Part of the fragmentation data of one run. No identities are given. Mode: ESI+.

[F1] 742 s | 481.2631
95.050   6, 129.991   6, 141.128   6, 149.024   5, 197.980   5, 208.946   4, 209.044   11, 226.955   7, 239.019   5, 265.958   9, 317.085   5, 371.300   5, 386.443   4, 411.315   5, 412.232   4, 413.259   7, 428.142   6, 435.305   4, 441.293   33, 454.298   5, 461.487   6, 463.207   6, 476.251   5, 479.255   9, 479.331   5, 479.507   5, 481.262   100

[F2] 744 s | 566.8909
125.108   9, 129.994   10, 151.156   8, 158.964   42, 159.095   8, 159.195   8, 226.952   100, 254.275   10, 256.262   8, 257.063   8, 282.319   10, 283.330   10, 289.906   9, 294.939   19, 305.127   10, 318.314   8, 362.927   58, 363.929   22, 364.324   8, 364.928   8, 364.958   10, 430.917   35, 431.924   9, 498.408   10, 508.348   9, 510.559   12, 511.561   13, 534.841   9, 547.334   11, 554.882   9, 563.297   11, 563.855   8, 564.376   12, 564.502   10, 565.323   15, 565.371   8

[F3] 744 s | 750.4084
129.987   5, 135.002   5, 137.093   5, 158.977   6, 226.952   19, 242.928   5, 253.080   5, 265.963   5, 347.162   5, 362.927   5, 403.191   5, 403.251   5, 440.934   5, 466.534   5, 474.950   5, 523.619   5, 581.299   6, 638.310   5, 665.906   6, 683.434   13, 683.504   7, 684.424   5, 684.482   6, 701.631   5, 709.214   5, 709.378   100, 710.381   33, 711.376   42, 712.386   22, 713.370   7, 713.405   5, 746.652   6, 746.851   16, 747.665   5, 747.847   29, 748.854   7

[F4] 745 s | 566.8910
111.115   8, 129.985   9, 158.964   52, 170.180   7, 171.087   8, 186.095   8, 197.979   6, 226.952   100, 227.951   7, 243.938   7, 257.300   7, 282.282   6, 282.317   7, 294.938   29, 296.323   6, 296.943   7, 306.053   6, 320.235   8, 362.928   66, 363.938   8, 364.864   6, 367.031   7, 401.945   7, 430.918   66, 431.927   16, 479.539   7, 482.511   7, 493.277   7, 496.390   6, 497.255   8, 532.852   7, 537.571   8, 564.293   6, 564.324   10, 564.508   7, 565.335   29

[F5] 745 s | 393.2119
158.961   9, 159.965   4, 189.132   3, 226.954   7, 327.204   4, 329.205   3, 337.194   3, 377.228   3, 390.193   3, 390.246   3, 391.196   4, 391.301   2, 393.212   100

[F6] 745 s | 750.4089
156.991   8, 158.960   5, 209.039   11, 219.106   6, 226.952   14, 227.952   6, 265.966   9, 269.947   5, 284.299   7, 313.187   6, 328.086   5, 388.857   5, 430.911   6, 487.354   5, 519.371   6, 560.482   5, 579.349   6, 624.325   5, 653.316   7, 664.912   6, 683.303   5, 683.438   12, 684.420   8, 693.345   9, 694.356   10, 695.349   5, 709.266   6, 709.381   100, 710.385   54, 711.383   71, 712.386   19, 713.392   5, 746.853   23, 747.401   8, 747.850   15, 748.856   5

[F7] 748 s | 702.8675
89.062   7, 106.092   9, 111.033   7, 122.094   6, 129.985   7, 151.127   8, 158.964   40, 161.130   7, 188.993   6, 193.044   7, 200.948   7, 226.951   77, 294.943   15, 318.133   8, 325.056   7, 329.251   8, 345.164   12, 362.931   41, 401.224   10, 430.913   100, 431.919   12, 432.914   8, 443.270   7, 498.903   49, 499.901   6, 566.885   11, 568.051   7, 579.277   7, 634.882   13, 645.082   7, 645.372   9, 669.461   7, 690.977   7, 699.463   10, 700.416   9, 701.116   12

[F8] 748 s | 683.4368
158.962   9, 163.000   7, 223.101   6, 226.951   13, 231.136   6, 265.960   7, 305.152   6, 309.285   6, 325.088   5, 340.693   6, 345.019   6, 362.923   9, 363.933   7, 365.222   5, 394.143   6, 424.856   5, 430.913   7, 453.905   5, 457.279   5, 474.903   5, 498.911   5, 513.410   6, 534.810   5, 548.917   6, 551.275   7, 585.078   5, 613.337   9, 615.350   5, 643.390   6, 675.485   6, 680.478   6, 680.588   4, 681.372   8, 681.419   8, 681.744   8, 683.437   100

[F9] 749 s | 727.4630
129.988   10, 158.964   10, 159.015   12, 181.948   9, 184.105   12, 200.955   11, 217.080   10, 256.955   10, 263.165   9, 265.962   8, 284.816   8, 291.067   11, 352.789   9, 362.935   11, 368.985   9, 401.946   9, 430.919   12, 437.240   11, 446.885   11, 451.183   9, 470.939   8, 494.551   10, 522.601   9, 559.271   9, 588.926   9, 593.499   8, 594.916   8, 657.134   12, 657.368   17, 659.340   9, 723.425   10, 724.357   9, 724.442   10, 725.397   11, 725.457   16, 727.460   100

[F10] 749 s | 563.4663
90.979   10, 151.053   8, 158.965   43, 160.968   9, 223.020   9, 226.952   67, 227.948   10, 229.074   8, 268.298   12, 280.296   9, 280.989   7, 282.309   10, 283.316   16, 289.900   10, 292.971   8, 294.940   24, 301.197   10, 322.093   8, 329.237   8, 330.846   13, 338.148   10, 362.926   100, 430.915   56, 431.942   15, 433.204   11, 435.195   8, 462.199   9, 492.548   11, 503.322   11, 504.238   8, 530.736   9, 556.864   9, 561.056   9, 561.399   19, 561.612   12, 563.464   50

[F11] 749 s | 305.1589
129.985   3, 285.193   4, 287.809   3, 303.115   6, 303.144   10, 303.205   4, 305.159   100

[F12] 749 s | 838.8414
122.094   4, 158.967   25, 197.978   5, 207.107   7, 226.951   100, 229.071   5, 232.014   6, 265.960   6, 291.196   5, 294.934   12, 295.941   6, 301.000   6, 341.803   5, 362.932   24, 363.946   6, 369.207   5, 428.272   4, 430.911   14, 431.935   5, 437.227   5, 447.294   4, 488.878   7, 498.907   11, 505.740   5, 551.504   6, 556.432   5, 565.146   5, 566.886   20, 567.899   8, 568.895   7, 634.878   17, 651.264   4, 702.870   18, 771.492   16, 772.881   5, 838.837   8

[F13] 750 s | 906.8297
158.965   8, 226.953   100, 232.141   4, 243.938   4, 294.942   9, 362.924   17, 397.299   5, 430.908   14, 492.252   6, 494.574   5, 498.902   10, 515.246   7, 517.256   4, 520.254   11, 521.245   4, 533.283   4, 539.196   4, 547.289   5, 558.220   8, 566.889   11, 575.265   13, 576.269   8, 593.275   5, 594.282   6, 606.283   8, 607.288   6, 634.872   20, 661.306   10, 702.857   12, 770.851   11, 771.873   5, 838.879   4, 839.615   4, 871.550   5, 903.563   31, 904.566   22

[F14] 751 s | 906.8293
158.966   13, 226.953   100, 265.967   18, 294.940   8, 311.291   9, 362.928   25, 430.912   22, 461.234   10, 498.900   10, 515.252   9, 520.247   18, 521.246   9, 547.273   11, 557.219   8, 563.489   13, 563.852   7, 566.885   15, 575.266   12, 576.277   19, 605.906   11, 606.276   8, 634.877   33, 635.868   8, 661.308   14, 702.865   26, 703.869   8, 741.877   8, 770.852   36, 771.863   7, 772.905   8, 838.851   11, 887.568   8, 903.571   46, 904.572   54, 904.807   8, 906.842   9

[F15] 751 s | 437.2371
129.990   5, 165.016   5, 184.897   5, 226.958   4, 227.952   4, 252.878   5, 278.128   5, 320.214   4, 320.854   4, 369.189   4, 371.162   11, 372.170   6, 375.186   4, 389.173   4, 393.106   4, 405.189   4, 434.216   5, 434.281   4, 435.186   3, 435.288   7, 435.341   5, 437.236   100

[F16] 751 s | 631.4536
90.975   10, 107.074   9, 122.098   42, 130.929   8, 158.964   57, 159.970   10, 217.119   8, 226.951   53, 227.028   12, 227.956   8, 271.898   9, 294.938   9, 304.113   8, 312.958   8, 319.225   9, 362.928   87, 363.926   8, 385.187   8, 410.056   11, 425.124   10, 426.981   11, 430.916   100, 498.897   13, 528.263   8, 553.488   10, 563.466   44, 564.473   25, 565.285   8, 566.885   12, 570.307   8, 585.450   10, 592.434   8, 600.864   8, 628.640   9, 629.409   14, 629.883   9

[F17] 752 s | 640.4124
129.991   11, 135.009   17, 156.949   11, 158.966   13, 163.003   11, 226.951   19, 293.115   12, 294.941   13, 298.905   10, 331.191   13, 343.233   11, 353.104   11, 362.872   11, 383.735   10, 432.923   11, 436.966   10, 466.540   12, 469.934   10, 491.511   12, 498.903   15, 500.950   13, 504.945   19, 506.937   11, 508.157   10, 515.899   11, 536.299   10, 558.552   10, 564.479   12, 569.317   41, 571.981   10, 591.306   11, 595.490   12, 620.909   12, 637.296   10, 637.371   19, 640.412   100

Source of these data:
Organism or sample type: Cyanobacteria
Acquired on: maXis
Preparation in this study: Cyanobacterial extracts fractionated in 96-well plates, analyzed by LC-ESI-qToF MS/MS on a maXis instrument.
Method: LC-ESI-qToF MS/MS, maXis
Project: Cyanobacteria
